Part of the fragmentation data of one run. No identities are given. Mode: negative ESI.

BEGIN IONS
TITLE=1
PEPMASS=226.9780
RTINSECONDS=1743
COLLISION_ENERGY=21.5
68.9942 7
112.9842 100
END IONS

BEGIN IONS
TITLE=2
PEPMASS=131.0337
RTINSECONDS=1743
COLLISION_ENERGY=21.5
54.9096 19
70.9366 100
85.0646 19
87.0436 83
99.9242 42
113.9248 51
131.0335 55
END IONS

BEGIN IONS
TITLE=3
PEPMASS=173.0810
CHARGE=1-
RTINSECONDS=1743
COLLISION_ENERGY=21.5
53.0573 6
61.9868 6
78.9531 7
111.0802 50
112.9841 12
129.8779 15
145.0862 6
168.1322 5
173.0809 100
END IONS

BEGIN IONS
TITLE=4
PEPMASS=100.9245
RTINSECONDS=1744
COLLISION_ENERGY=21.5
99.9243 30
100.9245 45
100.9321 100
100.9446 59
END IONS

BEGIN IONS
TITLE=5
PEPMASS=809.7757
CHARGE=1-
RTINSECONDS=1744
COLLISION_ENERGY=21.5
89.9779 5
171.1648 1
206.0607 2
300.2744 2
312.9058 2
323.8006 2
670.1021 2
679.4338 2
765.7830 2
809.7750 100
END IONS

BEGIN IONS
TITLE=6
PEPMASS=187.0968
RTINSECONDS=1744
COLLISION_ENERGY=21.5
55.9116 3
63.8958 3
99.9244 4
115.9193 7
125.0957 44
131.1585 2
142.8969 12
143.8979 14
144.9228 4
158.8920 15
159.8927 21
187.0970 100
END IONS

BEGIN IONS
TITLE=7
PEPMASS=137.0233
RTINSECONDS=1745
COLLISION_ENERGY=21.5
93.0333 100
93.0444 58
93.9856 18
137.0232 87
END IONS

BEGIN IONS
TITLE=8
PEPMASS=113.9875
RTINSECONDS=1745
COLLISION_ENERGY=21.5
57.0330 3
59.0486 3
68.9942 100
69.9976 98
97.9297 4
113.9876 18
END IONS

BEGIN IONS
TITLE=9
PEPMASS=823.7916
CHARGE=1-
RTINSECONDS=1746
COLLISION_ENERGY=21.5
79.0873 1
384.2760 1
719.2055 1
779.8004 4
823.7913 100
END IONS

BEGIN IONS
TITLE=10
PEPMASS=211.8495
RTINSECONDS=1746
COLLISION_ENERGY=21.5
118.9227 24
176.8806 3
179.8584 100
180.8582 46
211.8484 18
END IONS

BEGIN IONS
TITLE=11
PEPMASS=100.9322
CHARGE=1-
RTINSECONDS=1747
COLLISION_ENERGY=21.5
57.0330 2
75.9519 2
87.0638 2
100.9321 100
END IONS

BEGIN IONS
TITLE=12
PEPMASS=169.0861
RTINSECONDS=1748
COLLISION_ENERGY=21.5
53.0056 4
55.0173 4
71.0485 9
107.1352 4
125.0958 100
129.9175 4
134.8644 13
134.8933 4
169.0860 41
END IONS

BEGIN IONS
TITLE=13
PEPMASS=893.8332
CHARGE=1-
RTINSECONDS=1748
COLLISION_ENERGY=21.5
483.4583 1
543.4794 1
849.8430 3
893.8337 100
END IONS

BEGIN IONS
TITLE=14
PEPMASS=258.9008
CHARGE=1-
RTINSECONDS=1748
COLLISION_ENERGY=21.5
71.0409 2
99.9243 5
164.8880 43
183.1843 2
200.8582 100
215.8116 2
END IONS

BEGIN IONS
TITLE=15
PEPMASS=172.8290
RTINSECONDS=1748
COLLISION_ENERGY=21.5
59.0122 4
76.9577 4
78.9532 5
111.0800 24
112.9842 9
128.8788 3
129.8778 4
155.8845 4
172.8298 100
END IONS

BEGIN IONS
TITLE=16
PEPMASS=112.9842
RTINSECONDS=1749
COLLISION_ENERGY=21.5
68.9942 100
69.8187 4
112.9842 10
END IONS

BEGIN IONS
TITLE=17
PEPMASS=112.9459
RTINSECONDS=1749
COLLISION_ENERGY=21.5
59.0487 2
68.9942 100
END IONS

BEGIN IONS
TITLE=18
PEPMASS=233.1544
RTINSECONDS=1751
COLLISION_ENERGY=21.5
83.0488 3
94.0427 1
95.0087 1
112.9843 10
114.8611 1
137.0034 2
138.9988 33
188.9426 4
200.9395 7
201.8791 4
201.9398 5
233.1543 100
END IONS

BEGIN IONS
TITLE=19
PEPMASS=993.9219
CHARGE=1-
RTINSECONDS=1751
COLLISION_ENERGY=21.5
448.6804 1
451.9622 1
748.7985 1
949.9351 2
993.9217 100
END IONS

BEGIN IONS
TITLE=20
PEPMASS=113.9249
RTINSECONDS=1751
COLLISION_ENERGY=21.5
57.0330 3
59.0486 4
68.9942 100
69.9976 88
87.0357 2
97.9296 4
113.9249 35
END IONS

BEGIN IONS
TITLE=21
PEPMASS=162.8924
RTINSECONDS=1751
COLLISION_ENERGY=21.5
88.9854 3
101.9225 3
114.0875 2
118.9916 4
119.0490 6
162.8927 100
END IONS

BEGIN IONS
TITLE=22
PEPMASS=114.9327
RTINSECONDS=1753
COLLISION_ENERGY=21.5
59.0486 5
68.9942 62
97.9298 14
99.9244 31
111.0842 3
114.9327 100
END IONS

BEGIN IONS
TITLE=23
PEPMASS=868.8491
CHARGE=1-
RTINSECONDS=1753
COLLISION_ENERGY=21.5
68.9086 2
70.8886 10
85.0831 2
87.9742 2
131.1741 2
144.1756 2
171.8096 2
343.7301 2
675.6074 2
701.9191 3
868.8486 100
END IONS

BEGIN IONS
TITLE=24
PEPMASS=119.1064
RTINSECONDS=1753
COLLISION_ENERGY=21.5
61.9868 75
100.9247 100
END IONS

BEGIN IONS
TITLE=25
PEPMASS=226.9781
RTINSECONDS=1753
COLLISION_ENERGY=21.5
68.9942 7
112.9842 100
END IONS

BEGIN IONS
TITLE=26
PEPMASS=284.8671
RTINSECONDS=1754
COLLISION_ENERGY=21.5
112.9841 20
158.8893 9
252.8770 100
284.8676 4
END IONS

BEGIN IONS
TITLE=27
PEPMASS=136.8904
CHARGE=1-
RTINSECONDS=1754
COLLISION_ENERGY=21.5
58.9166 1
93.0333 9
93.0442 6
136.8905 100
END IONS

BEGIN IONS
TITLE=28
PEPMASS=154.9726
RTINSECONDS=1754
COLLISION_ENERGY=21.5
58.9899 12
60.9856 24
68.9943 21
101.0370 2
112.9842 100
154.9729 2
END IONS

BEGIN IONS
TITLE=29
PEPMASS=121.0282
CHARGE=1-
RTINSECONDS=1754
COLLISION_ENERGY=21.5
52.8933 2
63.7580 2
70.1797 20
77.4506 2
101.2435 3
105.4287 2
121.0281 100
END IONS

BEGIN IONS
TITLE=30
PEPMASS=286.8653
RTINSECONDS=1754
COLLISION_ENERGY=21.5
53.0487 3
98.0371 3
112.9842 9
160.8878 11
254.8754 100
255.8788 3
286.8642 4
END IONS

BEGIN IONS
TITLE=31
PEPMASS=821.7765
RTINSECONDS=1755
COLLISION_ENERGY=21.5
169.0794 2
315.8192 2
365.7278 2
821.7762 100
END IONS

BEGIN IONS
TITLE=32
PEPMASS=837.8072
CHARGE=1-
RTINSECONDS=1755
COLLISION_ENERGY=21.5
93.0861 1
93.0927 5
172.8265 1
191.9670 1
385.2516 1
407.7527 1
496.2640 1
532.1306 1
581.7690 1
793.8168 2
837.8067 100
END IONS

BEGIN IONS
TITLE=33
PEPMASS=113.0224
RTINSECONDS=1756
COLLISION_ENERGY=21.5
68.9942 100
END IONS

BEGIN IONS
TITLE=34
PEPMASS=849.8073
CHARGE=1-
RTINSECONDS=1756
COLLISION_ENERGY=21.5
83.0726 2
580.5101 2
805.8136 4
849.8077 100
END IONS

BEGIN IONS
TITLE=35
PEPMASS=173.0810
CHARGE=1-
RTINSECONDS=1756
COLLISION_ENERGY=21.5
59.0122 6
61.9868 7
76.9575 5
78.9529 8
111.0801 43
112.9842 16
129.8776 17
130.9079 5
173.0808 100
END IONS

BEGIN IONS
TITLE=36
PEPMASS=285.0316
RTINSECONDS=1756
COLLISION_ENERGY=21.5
112.9842 15
158.8896 9
252.8768 100
END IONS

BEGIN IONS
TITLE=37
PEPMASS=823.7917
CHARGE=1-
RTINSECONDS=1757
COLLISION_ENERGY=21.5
63.9550 1
70.9080 3
346.9812 1
471.3190 1
656.6529 1
779.7968 3
823.7914 100
END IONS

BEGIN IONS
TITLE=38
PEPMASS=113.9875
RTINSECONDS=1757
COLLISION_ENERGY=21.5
59.0487 5
68.9942 100
69.9976 83
97.9298 4
113.9875 20
END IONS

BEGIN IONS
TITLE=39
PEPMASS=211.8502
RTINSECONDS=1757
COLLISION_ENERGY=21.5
71.0825 5
118.9229 16
176.8811 2
179.8583 100
180.8584 50
211.8485 15
END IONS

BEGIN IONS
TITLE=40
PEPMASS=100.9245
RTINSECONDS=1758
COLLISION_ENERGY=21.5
99.9243 30
100.9245 51
100.9321 100
100.9446 61
END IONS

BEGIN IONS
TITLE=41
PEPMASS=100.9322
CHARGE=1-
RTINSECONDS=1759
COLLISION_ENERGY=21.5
84.9449 2
100.9321 100
END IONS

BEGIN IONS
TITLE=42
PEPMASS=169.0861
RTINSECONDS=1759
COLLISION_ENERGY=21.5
71.0487 11
125.0593 6
125.0959 100
134.8640 6
158.1132 5
169.0861 41
END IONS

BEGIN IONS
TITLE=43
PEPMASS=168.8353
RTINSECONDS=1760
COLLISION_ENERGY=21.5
55.9788 3
57.0329 4
71.0485 8
97.0646 4
125.0594 8
125.0959 100
134.8637 4
145.0184 4
150.9391 4
168.8351 80
END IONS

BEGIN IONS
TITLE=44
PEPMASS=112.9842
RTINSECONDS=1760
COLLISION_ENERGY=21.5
68.9942 100
112.9842 10
END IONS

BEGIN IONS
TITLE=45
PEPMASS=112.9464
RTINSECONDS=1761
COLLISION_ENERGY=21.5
68.9942 100
END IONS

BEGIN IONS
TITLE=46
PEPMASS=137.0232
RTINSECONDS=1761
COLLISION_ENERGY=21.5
93.0329 63
93.0444 46
95.0884 19
122.1386 16
137.0232 100
END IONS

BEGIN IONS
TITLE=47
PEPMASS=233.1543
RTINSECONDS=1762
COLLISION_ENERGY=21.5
112.9842 8
137.0034 2
138.9989 27
157.8835 3
188.9414 5
200.9402 8
201.8792 2
201.9400 5
233.1543 100
END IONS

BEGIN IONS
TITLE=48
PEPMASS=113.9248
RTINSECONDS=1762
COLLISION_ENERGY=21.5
57.0330 2
59.0487 5
68.9943 100
69.9976 85
97.9299 3
108.1437 2
113.9249 31
END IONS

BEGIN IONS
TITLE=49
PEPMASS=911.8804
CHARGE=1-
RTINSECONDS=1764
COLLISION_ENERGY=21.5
85.0391 3
129.9277 3
212.1543 3
474.7620 4
807.8456 4
851.8199 10
911.8787 100
END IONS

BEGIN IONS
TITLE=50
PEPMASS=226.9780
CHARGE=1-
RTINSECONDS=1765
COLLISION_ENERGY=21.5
68.9942 8
112.9842 100
END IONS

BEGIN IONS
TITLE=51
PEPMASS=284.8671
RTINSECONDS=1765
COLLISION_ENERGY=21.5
112.9843 16
158.8895 9
252.8770 100
284.8675 4
END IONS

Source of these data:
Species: Solanum lycopersicum
MS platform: Thermo Q Exactive Plus Orbitrap
This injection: material: roots; strain: Moneymaker; treatment: hypoxia (48 h waterlogging); method: C30 reversed phase, negative mode; extract: isopropanol/chloroform/methanol lipid extraction; chromatography: Reversed phase; Thermo Accucore C30 (150 x 2.1mm,2.6um)
Data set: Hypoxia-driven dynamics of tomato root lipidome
